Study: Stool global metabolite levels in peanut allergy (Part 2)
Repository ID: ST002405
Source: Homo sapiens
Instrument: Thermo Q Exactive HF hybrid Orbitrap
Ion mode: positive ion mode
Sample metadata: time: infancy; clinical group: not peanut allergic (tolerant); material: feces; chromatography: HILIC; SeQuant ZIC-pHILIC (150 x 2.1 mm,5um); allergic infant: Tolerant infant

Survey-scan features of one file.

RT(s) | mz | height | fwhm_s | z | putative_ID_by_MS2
212 | 184.061 | 1.0e7 | 12 | 1 |
212 | 257.150 | 4.5e6 | 10 | - | C12H21N2O4+
212 | 329.134 | 4.2e6 | 8 | 1 | C14H21N2O7+
212 | 314.233 | 2.6e6 | 8 | 1 |
212 | 358.259 | 2.6e6 | 10 | - |
212 | 180.102 | 1.2e6 | 13 | 1 |
214 | 310.201 | 2.0e7 | 8 | 1 | CAR 10:3, C17H27NO4 [M+H]+
214 | 315.029 | 1.5e7 | 10 | 1 |
214 | 231.171 | 8.7e6 | 10 | 1 | C11H23N2O3+
214 | 256.176 | 6.3e6 | 8 | 1 |
214 | 300.217 | 3.8e6 | 8 | 1 |
214 | 297.076 | 3.4e6 | 8 | 1 |
214 | 426.321 | 2.6e6 | 9 | 1 |
214 | 239.149 | 2.2e6 | 8 | 1 |
214 | 263.139 | 1.5e6 | 9 | 1 |
214 | 202.144 | 1.2e6 | 10 | - |
214 | 245.149 | 1.2e6 | 8 | - |
214 | 208.097 | 1.0e6 | 16 | - |
214 | 582.345 | 9.7e5 | 9 | - |
214 | 312.218 | 9.3e5 | 7 | 1 |
214 | 204.123 | 9.2e5 | 20 | - |
214 | 130.050 | 8.5e5 | 13 | - |
214 | 195.113 | 8.3e5 | 20 | - |
216 | 243.134 | 5.0e7 | 19 | 1 | C11H19N2O4+
216 | 209.117 | 1.2e6 | 25 | 1 |
216 | 330.228 | 1.1e6 | 20 | 1 |
216 | 187.144 | 1.0e6 | 16 | - |
218 | 192.160 | 2.4e6 | 20 | 1 |
218 | 177.073 | 8.1e5 | 11 | - |
218 | 176.031 | 7.3e5 | 19 | 1 |
219 | 176.074 | 2.1e8 | 29 | 1 |
219 | 198.058 | 1.7e6 | 15 | 1 |
221 | 182.081 | 3.6e7 | 14 | 1 | C9H12NO3+
221 | 185.129 | 1.0e7 | 19 | 1 |
221 | 286.201 | 3.3e6 | 23 | 1 | C15H28NO4+
221 | 174.113 | 1.9e6 | 32 | - |
221 | 173.075 | 1.3e6 | 15 | 1 |
221 | 176.116 | 9.3e5 | 10 | 1 |
221 | 258.148 | 7.6e5 | 16 | 1 |
222 | 117.103 | 2.0e6 | 14 | - |
